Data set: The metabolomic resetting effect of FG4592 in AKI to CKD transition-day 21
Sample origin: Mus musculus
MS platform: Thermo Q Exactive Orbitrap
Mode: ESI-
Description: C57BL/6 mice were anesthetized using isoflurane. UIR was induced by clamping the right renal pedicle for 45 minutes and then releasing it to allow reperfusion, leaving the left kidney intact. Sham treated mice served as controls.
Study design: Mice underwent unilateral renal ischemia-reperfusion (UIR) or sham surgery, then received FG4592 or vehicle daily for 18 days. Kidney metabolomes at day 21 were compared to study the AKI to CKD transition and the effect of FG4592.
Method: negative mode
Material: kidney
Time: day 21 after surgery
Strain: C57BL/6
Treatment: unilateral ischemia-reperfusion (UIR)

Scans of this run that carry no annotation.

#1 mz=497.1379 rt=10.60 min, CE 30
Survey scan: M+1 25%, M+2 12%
strong (>30%): 209.0847
medium (5-30%): 96.9584
weak (<5%): 210.0879

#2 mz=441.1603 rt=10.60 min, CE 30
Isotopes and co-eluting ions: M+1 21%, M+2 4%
strong (>30%): 209.0847
medium (5-30%): 210.0879 96.9585

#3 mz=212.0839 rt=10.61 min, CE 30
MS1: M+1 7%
strong (>30%): 98.9535 212.0833
medium (5-30%): 98.9617 96.9585

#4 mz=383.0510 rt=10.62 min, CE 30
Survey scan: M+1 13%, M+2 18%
strong (>30%): 209.0849
medium (5-30%): 96.9583
weak (<5%): 210.0870

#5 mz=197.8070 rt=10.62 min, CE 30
strong (>30%): 197.8074 162.8380 160.8410
medium (5-30%): 181.0052 72.0072 151.0599
weak (<5%): 125.0147

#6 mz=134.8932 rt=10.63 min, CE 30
strong (>30%): 134.8934
medium (5-30%): 92.0239
weak (<5%): 99.9243 107.0348

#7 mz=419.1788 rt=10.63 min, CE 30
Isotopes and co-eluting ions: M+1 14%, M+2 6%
strong (>30%): 209.0847
medium (5-30%): 96.9586
weak (<5%): 210.0885

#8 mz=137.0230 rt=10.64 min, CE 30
strong (>30%): 93.0331 109.0030 137.0231
medium (5-30%): 93.0443 94.0283 99.9246 65.9967 92.0489
weak (<5%): 94.0363

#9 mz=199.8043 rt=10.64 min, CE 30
strong (>30%): 199.8044 162.8381 164.8352
medium (5-30%): 183.0024 156.1018
weak (<5%): 72.0073 127.0117

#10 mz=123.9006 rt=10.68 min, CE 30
strong (>30%): 94.0283 123.9007
medium (5-30%): 96.0439 66.0332 95.0121 80.0488
weak (<5%): 122.0231

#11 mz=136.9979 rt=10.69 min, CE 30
strong (>30%): 93.0331 109.0030
medium (5-30%): 93.0443 94.0283 99.9242 65.9969
weak (<5%): 80.9634 94.0363 108.0439 92.0491

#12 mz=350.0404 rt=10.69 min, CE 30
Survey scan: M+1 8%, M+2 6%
strong (>30%): 61.9868
medium (5-30%): 116.9271
weak (<5%): 191.0675

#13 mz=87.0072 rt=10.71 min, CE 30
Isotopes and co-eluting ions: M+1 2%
strong (>30%): 87.0072
medium (5-30%): 59.0120
weak (<5%): 59.9832 66.8924 66.9678

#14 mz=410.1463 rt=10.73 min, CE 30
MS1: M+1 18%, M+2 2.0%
strong (>30%): 61.9868

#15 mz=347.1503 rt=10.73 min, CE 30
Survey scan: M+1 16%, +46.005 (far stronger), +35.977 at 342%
strong (>30%): 199.0758
medium (5-30%): 200.0793 273.1133
weak (<5%): 93.0329

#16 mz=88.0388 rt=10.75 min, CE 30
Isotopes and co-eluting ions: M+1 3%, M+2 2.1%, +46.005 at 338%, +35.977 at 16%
strong (>30%): 88.0388
medium (5-30%): 59.0122 71.0122

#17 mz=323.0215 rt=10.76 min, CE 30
strong (>30%): 154.9465 73.9480 161.0964 79.0405

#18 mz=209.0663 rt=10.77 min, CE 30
strong (>30%): 209.0664 96.9586 191.0563
medium (5-30%): 76.9684 94.9791 124.0389
weak (<5%): 59.0121 66.0332

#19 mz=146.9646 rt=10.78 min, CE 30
strong (>30%): 61.9869
medium (5-30%): 59.0124 120.0654
weak (<5%): 57.9742 129.0177 85.0277

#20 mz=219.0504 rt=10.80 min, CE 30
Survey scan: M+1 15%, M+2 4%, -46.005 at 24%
strong (>30%): 88.0388 112.9838 146.0807 172.9566
medium (5-30%): 154.9459

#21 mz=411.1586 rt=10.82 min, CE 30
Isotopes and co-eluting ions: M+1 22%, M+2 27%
strong (>30%): 61.9865
medium (5-30%): 238.2022 265.9046 154.8590 70.8843

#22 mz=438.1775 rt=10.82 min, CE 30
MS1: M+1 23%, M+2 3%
strong (>30%): 61.9869

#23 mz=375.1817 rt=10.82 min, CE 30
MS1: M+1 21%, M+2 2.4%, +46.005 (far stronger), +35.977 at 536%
strong (>30%): 227.1075
medium (5-30%): 228.1109 301.1451

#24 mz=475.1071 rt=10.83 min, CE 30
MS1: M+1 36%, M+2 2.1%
strong (>30%): 115.9193
medium (5-30%): 155.9509 116.9194 116.9272
weak (<5%): 100.9321

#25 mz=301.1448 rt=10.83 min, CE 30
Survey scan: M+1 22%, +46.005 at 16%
strong (>30%): 227.1075
medium (5-30%): 228.1109

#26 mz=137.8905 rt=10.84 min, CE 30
strong (>30%): 137.8905 93.0331 109.0029
medium (5-30%): 94.0283 94.0361 93.0441 108.0200 65.9968 111.0074
weak (<5%): 110.0233 111.0182 95.0236 66.0332 110.0061 77.9637 123.0309

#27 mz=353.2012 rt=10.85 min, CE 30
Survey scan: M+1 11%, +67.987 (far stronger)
strong (>30%): 353.2001
medium (5-30%): 94.9791
weak (<5%): 127.0746 167.1066 209.1176 195.1012 183.1014 191.1074 317.2111 61.9867 292.7066 54.9383 75.9160

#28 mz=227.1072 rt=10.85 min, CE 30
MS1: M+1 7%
strong (>30%): 227.1075
medium (5-30%): 181.0713 158.9774 130.9821 183.1381 211.0755 209.0666
weak (<5%): 94.9786 196.9610 131.9832 210.8282 115.0382

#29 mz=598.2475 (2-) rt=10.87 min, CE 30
strong (>30%): 113.0229 540.2056 85.0279 861.3590
medium (5-30%): 699.3060 959.4322 101.0229 977.4463 540.7067 431.1653 95.0123 960.4334 862.3617 589.2427 755.2794 779.3644 941.4188 99.0072 589.7461 127.0386 700.3094 863.3409

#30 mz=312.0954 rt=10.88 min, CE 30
strong (>30%): 134.0460
medium (5-30%): 103.0386
weak (<5%): 135.3313 70.7157

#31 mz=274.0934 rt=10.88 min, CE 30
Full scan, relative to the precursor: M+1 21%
strong (>30%): 89.0228 274.0938 116.9272
medium (5-30%): 117.9269
weak (<5%): 177.9022 202.0720 80.9635 142.0488 255.8722 69.9141

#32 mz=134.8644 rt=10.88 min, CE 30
strong (>30%): 92.0239 134.8649
medium (5-30%): 99.9243 107.0348

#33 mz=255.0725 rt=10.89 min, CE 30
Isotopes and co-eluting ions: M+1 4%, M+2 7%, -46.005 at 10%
strong (>30%): 219.8458 209.0665
medium (5-30%): 94.9793 153.9783 75.9901

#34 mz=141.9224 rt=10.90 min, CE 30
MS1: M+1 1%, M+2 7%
strong (>30%): 99.9243
medium (5-30%): 141.9225 100.9243 109.9325

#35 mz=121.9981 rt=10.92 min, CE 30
strong (>30%): 94.0283
medium (5-30%): 95.0123 61.9868 94.9791 65.9968 121.9987
weak (<5%): 66.0332 95.0233

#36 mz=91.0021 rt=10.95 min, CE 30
strong (>30%): 57.0551 51.0606

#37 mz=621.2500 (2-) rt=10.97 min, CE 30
strong (>30%): 113.0229 540.2064
medium (5-30%): 861.3578 699.3045 92.6748 540.7086 959.4398 589.2432 431.1659 1197.4868 95.0119 470.2101 1198.5234 99.0069 92.6698 101.0229 700.3116 960.4425 431.6696 775.8959 479.2098 391.0271

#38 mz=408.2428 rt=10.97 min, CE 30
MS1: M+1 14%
strong (>30%): 408.2433
weak (<5%): 61.9866 397.8363 103.0957 262.9037 65.9200

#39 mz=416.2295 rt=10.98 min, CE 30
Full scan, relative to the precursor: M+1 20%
strong (>30%): 61.9868

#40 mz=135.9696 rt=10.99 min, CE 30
strong (>30%): 135.9697 93.0330 92.0239
medium (5-30%): 109.0029 99.9243 92.0489 93.0443 80.9635 108.0439
weak (<5%): 65.0127 65.9966

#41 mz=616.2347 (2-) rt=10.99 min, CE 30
strong (>30%): 1197.4965 1198.4976
medium (5-30%): 92.6709 1199.5048 1138.5585 654.8418 217.7178 95.9393 92.4752 214.4631
weak (<5%): 299.7026 218.3545 226.1035 88.1009 89.7763 123.9790 120.1103

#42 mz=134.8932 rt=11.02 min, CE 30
strong (>30%): 134.8934
medium (5-30%): 92.0239
weak (<5%): 99.9240

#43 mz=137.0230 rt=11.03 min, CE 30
strong (>30%): 93.0330 109.0030 137.0231
medium (5-30%): 93.0442 94.0281 99.9244 65.9968
weak (<5%): 92.0489 94.0362

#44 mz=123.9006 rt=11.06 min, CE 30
strong (>30%): 94.0283 123.9007
medium (5-30%): 96.0440 66.0334 95.0124 94.9789 80.0488
weak (<5%): 82.0283 122.0234

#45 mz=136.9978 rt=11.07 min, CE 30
strong (>30%): 93.0330 109.0029
medium (5-30%): 93.0440 94.0282 99.9243 65.9971 80.9635
weak (<5%): 92.0488 94.0363

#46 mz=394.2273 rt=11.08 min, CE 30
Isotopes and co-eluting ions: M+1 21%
strong (>30%): 394.2273
weak (<5%): 61.9867 124.0057 116.9270 152.1701 307.2903 241.7794

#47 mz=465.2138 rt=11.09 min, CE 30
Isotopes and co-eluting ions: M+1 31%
strong (>30%): 61.9867
medium (5-30%): 263.7355 347.0928 256.1877 291.2740 103.9911

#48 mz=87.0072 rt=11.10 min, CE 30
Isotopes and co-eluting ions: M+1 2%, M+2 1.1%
strong (>30%): 87.0072
medium (5-30%): 59.0120
weak (<5%): 85.0988

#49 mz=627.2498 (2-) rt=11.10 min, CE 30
strong (>30%): 1195.4840 1196.4888 931.3477 113.0229 833.3328 263.1291
medium (5-30%): 932.3509 1197.4915 834.3291 141.0903 755.2804 1009.3959 593.2258 101.0229 219.1394 671.2740
weak (<5%): 655.2430 139.0382 416.1606 1096.2936 244.3239 311.7859

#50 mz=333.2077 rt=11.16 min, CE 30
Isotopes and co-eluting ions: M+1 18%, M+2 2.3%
strong (>30%): 154.9462 127.0750 155.0704
medium (5-30%): 172.9566 188.1202 177.1273 206.1318 287.0447 149.0956 271.2079 59.0121 109.0641 315.1972 193.1226 171.1017
weak (<5%): 149.8828 155.9458 333.2055 57.0326 205.1230 66.9907

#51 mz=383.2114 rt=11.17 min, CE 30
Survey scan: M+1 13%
strong (>30%): 383.2116
weak (<5%): 94.9790 61.9867 205.0301 234.0398 265.9381 150.8974 132.0857 293.1725

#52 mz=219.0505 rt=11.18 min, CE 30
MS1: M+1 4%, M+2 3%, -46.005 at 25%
strong (>30%): 88.0389 112.9838
medium (5-30%): 172.9568 146.0811 198.1220 100.0383 212.9598 65.8969 182.1790 55.0219 98.9142

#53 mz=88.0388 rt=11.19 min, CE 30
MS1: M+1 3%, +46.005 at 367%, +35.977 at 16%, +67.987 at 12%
strong (>30%): 88.0389
medium (5-30%): 59.0124 71.0124
weak (<5%): 72.9914

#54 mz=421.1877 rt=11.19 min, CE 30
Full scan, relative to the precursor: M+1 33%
strong (>30%): 61.9868
medium (5-30%): 57.9173 183.1410 167.1888 250.2077

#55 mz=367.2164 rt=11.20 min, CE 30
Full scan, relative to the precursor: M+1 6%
strong (>30%): 367.2165
medium (5-30%): 94.9790 61.9865
weak (<5%): 244.8698 200.8603 261.8992 188.9054

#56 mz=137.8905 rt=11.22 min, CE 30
strong (>30%): 137.8904 93.0330 109.0029
medium (5-30%): 94.0283 93.0442 94.0351 65.9967 99.9241
weak (<5%): 95.0236 111.0186 68.0125

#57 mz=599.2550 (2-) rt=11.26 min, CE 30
strong (>30%): 113.0230 540.2057 85.0279 699.3107 979.4543
medium (5-30%): 540.7089 101.0226 590.2512 961.4468 861.3574 430.1785 99.0068 863.3439 489.2266 590.7504 95.0122 943.4286 862.3552 431.1657 980.4659 92.6723 125.0227

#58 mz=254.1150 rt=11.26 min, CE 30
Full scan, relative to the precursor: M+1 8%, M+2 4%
strong (>30%): 254.1150 96.9585
medium (5-30%): 209.0665
weak (<5%): 94.9793 122.9745

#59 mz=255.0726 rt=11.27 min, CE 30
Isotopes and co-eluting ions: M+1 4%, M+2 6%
strong (>30%): 209.0672 96.9584 219.8442 98.9543
medium (5-30%): 94.9789 219.9200 176.0148 119.8722 62.9240 142.8244 55.0868 110.9498

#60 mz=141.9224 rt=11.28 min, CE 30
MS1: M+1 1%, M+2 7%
strong (>30%): 99.9243
medium (5-30%): 141.9225 100.9244 109.9325
